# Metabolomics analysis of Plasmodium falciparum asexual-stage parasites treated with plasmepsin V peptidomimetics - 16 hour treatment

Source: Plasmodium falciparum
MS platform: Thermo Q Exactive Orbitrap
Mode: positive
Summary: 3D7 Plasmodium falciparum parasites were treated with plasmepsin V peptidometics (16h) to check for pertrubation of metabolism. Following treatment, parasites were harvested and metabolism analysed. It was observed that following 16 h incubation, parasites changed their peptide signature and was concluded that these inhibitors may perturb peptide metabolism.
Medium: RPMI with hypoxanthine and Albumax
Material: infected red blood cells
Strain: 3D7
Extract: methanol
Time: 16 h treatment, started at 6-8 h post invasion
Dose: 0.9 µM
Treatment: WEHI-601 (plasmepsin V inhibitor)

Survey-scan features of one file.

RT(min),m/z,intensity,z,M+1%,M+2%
4.77,768.545,3.8e5,-,-,-
4.78,649.631,4.2e5,1,59,-
4.78,464.882,4.1e5,-,-,-
4.83,369.351,5.2e5,1,30,-
4.85,212.095,5.3e6,-,-,-
4.88,610.864,3.3e5,-,-,-
4.96,446.845,4.6e5,-,-,-
4.97,234.917,2.5e6,-,-,-
4.97,340.881,1.0e6,-,-,-
4.97,402.882,4.3e5,-,-,-
5.02,128.953,7.9e6,-,-,-
5.02,168.946,2.9e6,1,2,-
5.02,296.918,1.1e6,-,-,-
5.02,252.928,5.1e5,-,-,-
5.02,358.918,4.5e5,-,-,-
5.02,171.113,4.1e5,-,-,-
5.10,380.900,6.9e5,-,-,-
5.16,212.936,3.5e5,-,-,-
5.22,274.910,1.4e6,-,-,-
5.24,318.900,1.0e6,-,-,-
5.25,526.883,7.0e5,-,-,-
5.25,548.865,4.1e5,-,-,-
5.45,632.846,3.6e5,-,-,-
7.03,227.175,8.6e5,1,12,-
7.55,149.023,8.6e5,-,-,-
7.56,524.371,7.0e5,1,32,-
7.56,195.065,4.7e5,1,11,-
7.56,387.248,3.8e5,1,27,-
7.56,195.123,3.3e5,-,-,-
7.60,496.339,9.1e5,-,-,-
7.61,453.343,3.2e8,1,27,4
7.61,475.325,9.5e7,1,28,5
7.61,470.369,7.5e7,1,28,5
7.61,113.334,1.1e6,-,-,-
7.61,785.474,9.7e5,1,67,-
7.61,498.401,9.5e5,-,-,-
7.61,497.307,8.9e5,-,-,-
7.61,581.289,6.2e5,-,-,-
7.61,515.317,5.9e5,-,-,-
7.61,435.332,5.4e5,-,-,-
7.63,679.510,1.2e8,1,41,10
7.63,701.492,8.0e7,1,42,10
7.63,227.175,7.7e7,1,12,1
7.63,696.536,1.9e7,1,41,9
7.63,249.157,5.6e6,1,10,-
7.63,723.473,1.6e6,-,-,-
7.63,151.096,8.1e5,-,-,-
7.63,209.165,5.8e5,-,-,-
7.63,227.677,3.3e5,-,-,-
7.64,340.259,1.0e8,2,39,-
7.64,351.250,2.5e7,2,40,-
7.64,453.844,3.7e6,-,-,-
7.64,362.241,2.7e6,2,40,-
7.64,257.099,2.4e6,-,-,-
7.64,464.334,1.8e6,2,31,-
7.64,247.166,1.7e6,-,-,-
7.64,246.170,8.2e5,-,-,-
7.64,252.144,7.2e5,-,-,-
7.64,250.006,4.2e5,-,-,-
7.64,518.321,3.6e5,-,-,-
7.66,615.178,1.9e6,1,39,7
7.66,276.728,1.3e6,2,53,-
7.66,298.096,1.3e6,-,-,-
7.66,123.055,1.2e6,-,-,-
7.66,217.107,8.3e5,-,-,-
7.66,331.253,7.9e5,2,57,-
7.66,332.330,5.1e5,-,-,-
7.66,230.102,4.5e5,-,-,-
7.66,206.042,4.0e5,-,-,-
7.66,599.401,3.7e5,-,-,-
7.66,375.155,3.5e5,-,-,-
7.66,835.664,3.2e5,1,34,-
7.67,669.436,3.4e5,-,-,-
7.80,274.910,1.2e6,-,-,-
7.84,340.881,7.9e5,-,-,-
7.84,402.882,3.7e5,-,-,-
7.86,170.081,3.8e6,1,8,1
7.92,168.946,2.4e6,-,-,-
7.92,234.917,2.0e6,-,-,-
7.94,168.065,3.8e5,1,10,-
7.97,716.829,3.4e5,-,-,-
7.99,380.874,4.6e5,1,5,-
8.08,128.953,6.6e6,-,-,-
8.08,446.845,4.2e5,1,5,-
8.19,263.139,3.4e5,1,19,-
8.19,232.154,3.3e5,-,-,-
8.21,464.882,3.7e5,1,5,-
8.23,548.865,3.7e5,-,-,-
8.26,247.144,1.3e7,1,15,1
8.26,188.070,8.7e5,1,15,-
8.34,252.928,4.0e5,-,-,-
8.37,358.918,3.4e5,-,-,-
8.51,220.118,1.0e6,-,-,-
9.05,345.086,5.3e5,1,26,-
9.08,218.138,2.2e6,1,13,1
9.08,136.062,5.1e5,1,5,-
9.19,130.159,1.1e6,1,12,-
9.21,242.158,5.2e5,1,10,-
9.27,241.154,3.9e6,-,-,-
9.35,229.154,3.1e6,1,12,2
